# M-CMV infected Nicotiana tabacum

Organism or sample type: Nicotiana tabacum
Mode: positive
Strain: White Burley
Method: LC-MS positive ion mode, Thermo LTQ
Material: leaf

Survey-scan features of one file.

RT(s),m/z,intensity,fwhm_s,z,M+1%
322,861.8,3.8e4,7,-,-
322,123.0,1.6e4,15,-,-
322,923.9,1.3e4,3,-,-
322,276.2,1.3e4,5,-,-
322,732.6,1.2e4,3,-,-
322,259.3,1.0e4,4,-,-
322,881.6,2.4e4,5,-,-
322,705.9,2.3e4,4,-,-
322,200.2,2.0e4,4,-,-
322,924.9,1.8e4,3,-,-
322,225.2,1.5e4,3,-,-
322,423.3,1.5e4,3,-,-
322,427.2,1.2e4,3,-,-
322,810.5,1.1e4,4,-,-
322,212.2,1.1e4,7,-,-
322,733.5,1.0e4,3,-,-
322,823.5,1.0e4,6,-,-
323,322.3,3.3e4,2,-,-
323,892.6,1.2e4,2,-,-
323,762.6,1.2e4,2,-,-
323,923.1,1.2e4,7,-,-
323,397.4,1.2e4,2,-,-
323,385.3,1.2e4,5,-,-
323,396.5,1.2e4,3,-,-
323,975.6,1.1e4,5,-,-
323,735.7,1.1e4,4,-,-
323,894.5,9.8e3,5,-,-
323,386.1,4.9e4,2,-,-
323,714.3,3.9e4,1,1,60
323,409.5,3.3e4,3,1,31
323,404.3,3.3e4,3,1,37
323,387.3,2.1e4,2,-,-
323,638.7,2.1e4,9,-,-
323,905.8,1.9e4,3,-,-
323,827.9,1.6e4,4,-,-
323,390.3,1.5e4,2,-,-
323,676.9,1.3e4,5,1,59
323,921.5,1.1e4,5,-,-
323,497.4,1.0e4,6,-,-
324,751.7,5.3e4,2,-,-
324,353.4,3.6e4,2,-,-
324,927.7,2.7e4,3,1,54
324,835.6,2.6e4,6,-,-
324,744.0,1.5e4,2,-,-
324,757.6,1.4e4,4,-,-
324,750.6,1.3e4,3,-,-
324,784.3,1.3e4,3,-,-
324,160.3,1.3e4,16,-,-
324,722.8,1.2e4,5,-,-
324,922.4,1.2e4,3,-,-
324,877.1,1.0e4,9,-,-
324,651.2,2.8e4,3,1,28
324,511.6,2.7e4,3,-,-
324,959.7,2.7e4,8,-,-
324,294.7,2.3e4,3,-,-
324,824.6,1.1e4,7,-,-
324,598.8,1.1e4,5,-,-
324,854.6,1.1e4,5,-,-
325,95.7,6.1e4,3,-,-
325,403.1,4.7e4,3,-,-
325,300.4,3.5e4,2,-,-
325,231.3,3.0e4,2,-,-
325,576.6,2.1e4,3,-,-
325,561.6,1.7e4,3,-,-
325,233.2,1.6e4,2,-,-
325,421.1,1.5e4,3,-,-
325,993.8,1.2e4,10,-,-
325,712.0,1.0e4,2,-,-
325,761.1,1.0e4,9,-,-
325,881.3,2.1e4,2,-,-
325,215.3,2.0e4,3,-,-
325,541.6,1.4e4,3,-,-
325,464.3,9.9e3,3,-,-
325,634.5,4.6e4,3,-,-
325,637.8,3.5e4,7,-,-
325,925.8,1.3e4,9,-,-
325,953.0,1.2e4,3,-,-
325,606.9,1.1e4,2,-,-
325,601.1,1.1e4,4,-,-
325,284.4,1.0e4,4,-,-
326,834.0,2.5e4,4,-,-
326,394.5,1.6e4,5,-,-
326,739.7,1.5e4,5,-,-
326,732.5,1.0e4,2,-,-
326,909.8,5.8e4,3,1,54
326,345.4,4.8e4,2,-,-
326,904.5,2.8e4,5,1,60
326,286.5,2.4e4,2,-,-
326,737.7,2.3e4,2,-,-
326,945.9,1.5e4,6,-,-
326,620.6,1.4e4,3,-,-
326,664.6,1.3e4,4,1,66
326,977.6,1.1e4,7,-,-
327,860.7,2.1e4,4,-,-
327,903.7,2.1e4,4,-,-
327,935.7,1.8e4,4,-,-
327,793.9,1.2e4,4,-,-
327,929.2,1.2e4,5,-,-
327,642.5,1.2e4,7,-,-
327,908.7,4.9e4,3,-,-
327,941.7,3.6e4,3,1,48
327,605.3,3.2e4,2,1,36
327,353.4,2.8e4,2,1,38
327,395.4,1.6e4,7,-,-
327,392.3,1.5e4,4,-,-
327,912.7,1.3e4,6,1,82
327,791.8,1.2e4,2,-,-
327,716.6,1.2e4,3,-,-
327,977.0,1.0e4,4,-,-
327,874.7,1.0e4,6,-,-
327,719.7,5.8e4,3,1,47
327,882.8,2.6e4,16,-,-
327,797.8,2.6e4,2,-,-
327,768.7,2.3e4,3,-,-
327,297.3,1.9e4,5,-,-
327,836.7,1.8e4,3,-,-
327,819.9,1.6e4,4,1,78
327,639.6,1.4e4,17,-,-
327,298.5,1.3e4,6,-,-
327,611.4,1.0e4,3,-,-
327,869.5,1.0e4,3,-,-
327,191.2,1.0e4,4,-,-
328,931.8,3.7e4,4,-,-
328,95.4,3.1e4,5,-,-
328,332.2,2.9e4,2,-,-
328,697.4,2.8e4,2,-,-
328,269.3,2.7e4,2,-,-
328,817.8,1.9e4,9,1,74
328,518.5,1.7e4,3,-,-
328,853.7,1.5e4,4,-,-
328,851.8,1.4e4,4,-,-
328,754.8,1.3e4,5,-,-
328,787.7,1.2e4,2,-,-
328,826.6,1.1e4,5,-,-
328,717.7,5.8e4,3,-,-
328,885.2,2.6e4,3,-,-
328,863.8,2.5e4,5,-,-
328,626.5,2.0e4,4,-,-
328,641.7,1.9e4,5,-,-
328,591.8,1.6e4,2,1,50
328,752.7,1.6e4,5,-,-
328,763.5,1.6e4,3,-,-
328,712.5,1.5e4,3,-,-
328,774.8,1.4e4,5,1,55
328,367.3,1.3e4,3,-,-
328,811.8,1.3e4,7,-,-
328,865.6,1.2e4,7,-,-
328,900.3,1.1e4,5,-,-
328,444.3,9.8e3,5,-,-
329,315.6,3.7e4,4,-,-
329,627.0,2.3e4,3,-,-
329,812.5,1.5e4,7,-,-
329,614.9,1.1e4,6,-,-
329,337.4,1.1e4,5,-,-
329,397.1,4.8e4,2,-,-
329,233.2,4.1e4,2,-,-
329,231.2,3.1e4,2,-,-
329,902.6,2.5e4,6,-,-
330,793.8,5.0e4,2,-,-
330,901.6,2.6e4,7,-,-
330,689.8,2.3e4,2,1,64
330,867.3,2.2e4,2,1,61
330,607.1,2.1e4,3,1,45
330,179.2,1.4e4,4,-,-
330,855.6,1.4e4,12,-,-
330,579.4,1.3e4,3,-,-
330,651.7,1.2e4,3,-,-
330,959.5,1.2e4,2,-,-
330,352.2,1.1e4,18,-,-
330,619.6,4.4e4,2,-,-
330,772.5,3.0e4,2,1,66
330,612.5,2.4e4,5,1,56
330,617.8,2.1e4,2,-,-
330,687.6,2.1e4,2,-,-
330,618.7,1.9e4,3,-,-
330,820.9,1.9e4,2,1,75
330,663.6,1.8e4,3,-,-
330,615.7,1.8e4,3,-,-
330,829.7,1.8e4,2,-,-
330,856.6,1.7e4,1,-,-
330,314.3,1.6e4,4,-,-
330,916.1,1.5e4,4,-,-
330,283.4,1.4e4,7,-,-
330,672.6,1.3e4,3,-,-
330,804.7,1.2e4,5,-,-
330,629.5,1.2e4,3,-,-
330,735.8,1.1e4,5,-,-
330,461.5,1.1e4,3,-,-
330,520.4,3.6e4,2,-,-
330,815.8,3.2e4,8,1,59
330,963.9,2.6e4,3,-,-
330,317.3,2.5e4,5,-,-
330,864.8,2.3e4,3,-,-
330,776.6,2.0e4,2,-,-
330,542.6,1.8e4,4,-,-
330,741.6,1.8e4,3,-,-
330,756.7,1.8e4,4,-,-
330,675.6,1.5e4,5,-,-
330,859.7,1.5e4,4,-,-
330,616.7,1.4e4,3,-,-
